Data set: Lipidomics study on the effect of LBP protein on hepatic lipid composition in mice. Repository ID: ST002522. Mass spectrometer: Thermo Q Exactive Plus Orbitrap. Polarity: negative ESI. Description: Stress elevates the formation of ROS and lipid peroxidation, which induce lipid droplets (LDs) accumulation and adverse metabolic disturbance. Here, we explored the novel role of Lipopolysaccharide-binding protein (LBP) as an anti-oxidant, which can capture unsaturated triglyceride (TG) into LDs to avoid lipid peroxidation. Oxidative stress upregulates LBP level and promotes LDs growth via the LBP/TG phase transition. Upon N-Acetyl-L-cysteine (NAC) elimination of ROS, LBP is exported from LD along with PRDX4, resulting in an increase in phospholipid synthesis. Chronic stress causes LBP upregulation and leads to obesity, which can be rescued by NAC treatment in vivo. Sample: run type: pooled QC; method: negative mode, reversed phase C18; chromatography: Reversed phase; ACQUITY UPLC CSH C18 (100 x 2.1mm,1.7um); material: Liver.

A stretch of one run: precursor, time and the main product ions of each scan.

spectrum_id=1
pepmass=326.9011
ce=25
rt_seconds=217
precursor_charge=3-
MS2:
98.2641 | 31 / 102.9470 | 149 / 112.9840 | 29 / 120.3399 | 24 /
136.9084 | 49 / 146.8983 | 44 / 146.9367 | 1000 / 152.8932 | 33 /
174.9545 | 95 / 178.5282 | 29 / 180.8978 | 54 / 190.8877 | 25 /
190.9266 | 929 / 194.8119 | 22 / 231.5566 | 31 / 254.8554 | 51 /
282.8511 | 141 / 283.2420 | 32 / 298.8471 | 59 / 867.1673 | 31

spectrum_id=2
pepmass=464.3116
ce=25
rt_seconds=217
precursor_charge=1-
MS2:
78.9572 | 31 / 95.1030 | 8 / 96.9582 | 70 / 116.0757 | 12 /
140.0101 | 62 / 174.9543 | 10 / 191.9279 | 11 / 191.9458 | 14 /
196.0360 | 182 / 226.9123 | 29 / 230.2836 | 9 / 267.2408 | 9 /
267.2670 | 45 / 385.1687 | 10 / 403.2603 | 28 / 421.7339 | 9 /
464.3106 | 1000

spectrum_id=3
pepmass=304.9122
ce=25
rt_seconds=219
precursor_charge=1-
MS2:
146.9593 | 166 / 158.9763 | 44 / 174.9541 | 1000 / 304.9121 | 37

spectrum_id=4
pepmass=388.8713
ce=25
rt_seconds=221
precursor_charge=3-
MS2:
77.2990 | 34 / 78.0344 | 33 / 103.4016 | 37 / 110.9354 | 50 /
116.0230 | 41 / 126.2175 | 46 / 174.9541 | 1000 / 184.9484 | 52 /
197.2167 | 47 / 229.4084 | 60 / 276.8943 | 206 / 301.5282 | 66 /
320.8853 | 271

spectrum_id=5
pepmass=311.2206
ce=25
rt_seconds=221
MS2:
136.9081 | 26 / 146.9593 | 106 / 174.9541 | 1000 / 180.8977 | 25 /
242.9417 | 23 / 282.8732 | 73 / 293.2107 | 41 / 311.2201 | 199

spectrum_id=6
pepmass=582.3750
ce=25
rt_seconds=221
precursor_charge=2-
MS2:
97.6949 | 126 / 124.0494 | 116 / 127.6489 | 134 / 231.2521 | 141 /
297.2773 | 533 / 522.3542 | 1000

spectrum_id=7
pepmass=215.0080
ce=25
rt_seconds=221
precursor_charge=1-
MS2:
214.9593 | 5 / 214.9691 | 5 / 215.0078 | 1000 / 215.0468 | 6 /
215.0570 | 9 / 215.1261 | 6

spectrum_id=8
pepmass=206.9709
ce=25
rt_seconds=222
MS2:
118.9912 | 148 / 162.9809 | 1000 / 206.9709 | 464

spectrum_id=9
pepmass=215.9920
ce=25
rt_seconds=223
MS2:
144.0069 | 19 / 215.9917 | 1000

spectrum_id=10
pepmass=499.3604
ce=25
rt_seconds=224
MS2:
125.0952 | 816 / 174.9548 | 215 / 187.0958 | 428 / 226.9660 | 78 /
243.1218 | 479 / 250.8952 | 107 / 255.2311 | 1000 / 261.1324 | 490 /
278.9133 | 123 / 294.8869 | 487 / 304.9117 | 142 / 362.8767 | 138 /
499.3603 | 508

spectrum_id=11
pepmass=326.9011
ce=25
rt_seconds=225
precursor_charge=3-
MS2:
102.9470 | 167 / 107.9578 | 36 / 108.6284 | 32 / 112.9837 | 55 /
136.9078 | 52 / 146.8989 | 42 / 146.9368 | 1000 / 152.8923 | 44 /
174.9540 | 61 / 190.9264 | 994 / 280.8552 | 37 / 282.8508 | 121 /
298.8442 | 50 / 446.1338 | 36 / 838.9907 | 36

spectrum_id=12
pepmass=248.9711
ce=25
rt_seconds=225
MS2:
112.9838 | 792 / 136.9078 | 36 / 152.9160 | 23 / 180.9104 | 802 /
198.9213 | 51 / 220.9039 | 26 / 248.9712 | 1000

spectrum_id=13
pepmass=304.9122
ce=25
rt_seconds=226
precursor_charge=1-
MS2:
146.9593 | 184 / 158.9761 | 37 / 174.9542 | 1000 / 304.9122 | 40

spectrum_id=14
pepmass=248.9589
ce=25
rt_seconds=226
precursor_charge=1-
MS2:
112.9837 | 1000 / 136.9084 | 46 / 152.9163 | 29 / 180.9103 | 940 /
198.9206 | 38 / 220.9019 | 26 / 227.2306 | 39

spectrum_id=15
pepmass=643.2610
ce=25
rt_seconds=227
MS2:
105.1014 | 61 / 119.8952 | 70 / 126.9031 | 1000 / 321.0458 | 84 /
602.2750 | 69 / 636.5266 | 70

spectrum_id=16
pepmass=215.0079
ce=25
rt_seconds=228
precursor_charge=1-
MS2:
214.9586 | 8 / 215.0078 | 1000 / 215.0465 | 6 / 215.0561 | 6 /
215.1273 | 5

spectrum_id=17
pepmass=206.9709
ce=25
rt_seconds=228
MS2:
118.9912 | 168 / 121.0276 | 22 / 162.9809 | 1000 / 206.9707 | 447

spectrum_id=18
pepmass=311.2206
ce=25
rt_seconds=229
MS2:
136.9080 | 29 / 146.9593 | 106 / 174.9541 | 1000 / 242.9415 | 25 /
282.8734 | 60 / 293.2098 | 53 / 311.2202 | 210

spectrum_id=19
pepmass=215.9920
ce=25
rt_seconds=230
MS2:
144.0069 | 23 / 215.9917 | 1000

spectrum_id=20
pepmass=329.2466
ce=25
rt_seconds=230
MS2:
90.9317 | 146 / 146.9212 | 165 / 174.9544 | 492 / 192.9258 | 84 /
230.7604 | 100 / 260.8713 | 377 / 285.2571 | 288 / 309.9320 | 60 /
329.2437 | 1000

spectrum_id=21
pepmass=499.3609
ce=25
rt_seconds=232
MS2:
124.0908 | 61 / 125.0952 | 1000 / 144.8966 | 66 / 158.9540 | 84 /
164.9260 | 86 / 174.9549 | 133 / 187.0953 | 480 / 243.1219 | 440 /
250.8956 | 105 / 255.2308 | 978 / 261.1326 | 482 / 283.2617 | 92 /
294.8862 | 546 / 304.9127 | 118 / 313.9628 | 75 / 362.8773 | 121 /
375.3753 | 76 / 499.3604 | 535

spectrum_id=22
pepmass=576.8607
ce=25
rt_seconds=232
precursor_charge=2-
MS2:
78.6545 | 40 / 86.6654 | 42 / 90.0403 | 41 / 174.9543 | 152 /
294.8863 | 85 / 304.9120 | 1000 / 325.9650 | 44 / 372.8989 | 114 /
440.8246 | 197 / 494.3189 | 43 / 606.8471 | 54 / 626.2582 | 48 /
653.9190 | 49 / 695.2553 | 42 / 885.7806 | 44 / 1088.2228 | 48

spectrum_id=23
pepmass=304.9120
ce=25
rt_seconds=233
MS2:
146.9592 | 170 / 158.9761 | 38 / 174.9542 | 1000 / 304.9128 | 41

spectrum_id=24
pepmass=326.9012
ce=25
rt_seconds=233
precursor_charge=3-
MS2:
81.3718 | 29 / 85.6952 | 30 / 102.9469 | 159 / 106.1491 | 28 /
112.9836 | 41 / 135.5015 | 29 / 146.8995 | 56 / 146.9366 | 1000 /
152.8936 | 46 / 174.9537 | 115 / 190.9264 | 963 / 230.7287 | 48 /
254.8543 | 38 / 258.9162 | 35 / 282.8506 | 108 / 298.8465 | 61

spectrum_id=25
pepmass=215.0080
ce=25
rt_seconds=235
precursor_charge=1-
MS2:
214.9592 | 8 / 215.0078 | 1000 / 215.0467 | 6 / 215.0567 | 7 /
215.1250 | 6

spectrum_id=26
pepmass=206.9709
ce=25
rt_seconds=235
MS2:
118.9911 | 152 / 162.9809 | 1000 / 206.9707 | 459

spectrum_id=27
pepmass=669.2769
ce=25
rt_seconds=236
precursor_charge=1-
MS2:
126.9031 | 1000 / 159.0827 | 114 / 174.9539 | 27 / 465.3022 | 27

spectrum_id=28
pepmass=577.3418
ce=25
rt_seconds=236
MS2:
174.9540 | 298 / 186.0593 | 68 / 277.1210 | 390 / 294.8896 | 113 /
304.9119 | 1000 / 310.8687 | 212 / 440.8244 | 286 / 516.1248 | 76

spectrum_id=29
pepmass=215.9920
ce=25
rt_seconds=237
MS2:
144.0072 | 20 / 215.9915 | 1000

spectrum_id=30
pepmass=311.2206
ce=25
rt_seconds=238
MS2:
136.9082 | 24 / 146.9592 | 96 / 174.9541 | 1000 / 242.9411 | 24 /
282.8736 | 54 / 293.2097 | 52 / 311.2203 | 183

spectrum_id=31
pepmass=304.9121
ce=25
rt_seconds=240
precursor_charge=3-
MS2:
146.9594 | 84 / 158.9759 | 41 / 174.9541 | 1000 / 304.9117 | 107

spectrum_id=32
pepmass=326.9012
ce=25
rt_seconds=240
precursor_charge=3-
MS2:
75.0076 | 31 / 87.6460 | 30 / 92.5800 | 28 / 102.9469 | 163 /
112.9839 | 45 / 114.7713 | 27 / 136.9084 | 47 / 146.9001 | 48 /
146.9367 | 1000 / 152.8931 | 40 / 174.9546 | 94 / 190.9263 | 919 /
227.2666 | 100 / 257.2772 | 32 / 258.9153 | 40 / 268.4464 | 30 /
282.8500 | 149 / 298.8462 | 68 / 301.5261 | 42 / 301.5580 | 60 /
400.5889 | 32 / 493.1082 | 33 / 740.6874 | 31 / 931.1400 | 29

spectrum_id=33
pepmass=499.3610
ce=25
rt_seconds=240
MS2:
125.0953 | 996 / 158.9771 | 112 / 174.9537 | 133 / 187.0958 | 463 /
226.9648 | 84 / 243.1220 | 420 / 250.8945 | 152 / 255.2312 | 1000 /
261.1321 | 407 / 278.9095 | 127 / 294.8864 | 625 / 304.9093 | 143 /
362.8745 | 85 / 383.1501 | 69 / 499.3602 | 481

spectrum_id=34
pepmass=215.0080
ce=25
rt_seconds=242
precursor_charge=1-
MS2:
214.9595 | 5 / 214.9687 | 5 / 215.0078 | 1000 / 215.0466 | 6 /
215.0570 | 8 / 215.1265 | 6

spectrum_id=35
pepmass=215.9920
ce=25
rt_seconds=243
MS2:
144.0071 | 22 / 172.0022 | 5 / 215.9918 | 1000

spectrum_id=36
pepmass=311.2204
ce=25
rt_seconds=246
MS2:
136.9082 | 23 / 146.9591 | 108 / 174.9540 | 1000 / 242.9411 | 30 /
282.8727 | 55 / 293.2103 | 54 / 311.2200 | 229

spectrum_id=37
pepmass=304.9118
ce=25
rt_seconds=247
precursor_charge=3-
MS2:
146.9590 | 84 / 158.9766 | 45 / 174.9539 | 1000 / 304.9115 | 101

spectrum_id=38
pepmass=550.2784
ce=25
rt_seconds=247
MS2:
96.9580 | 38 / 229.1941 | 22 / 465.3006 | 1000 / 466.3020 | 38 /
550.2778 | 593

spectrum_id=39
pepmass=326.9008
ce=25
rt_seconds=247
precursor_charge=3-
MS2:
78.6692 | 34 / 98.8598 | 31 / 102.9471 | 145 / 112.9834 | 43 /
146.9367 | 1000 / 174.9541 | 103 / 190.9263 | 875 / 196.8820 | 38 /
258.9113 | 53 / 282.8505 | 101 / 301.5331 | 42 / 472.0742 | 33 /
536.3669 | 40 / 667.9812 | 39

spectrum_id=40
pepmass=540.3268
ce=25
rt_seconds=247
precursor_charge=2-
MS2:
84.2519 | 61 / 84.5538 | 55 / 84.9685 | 62 / 126.3913 | 71 /
138.0327 | 68 / 151.8216 | 60 / 230.4568 | 90 / 255.2308 | 554 /
480.3054 | 1000 / 665.2238 | 70
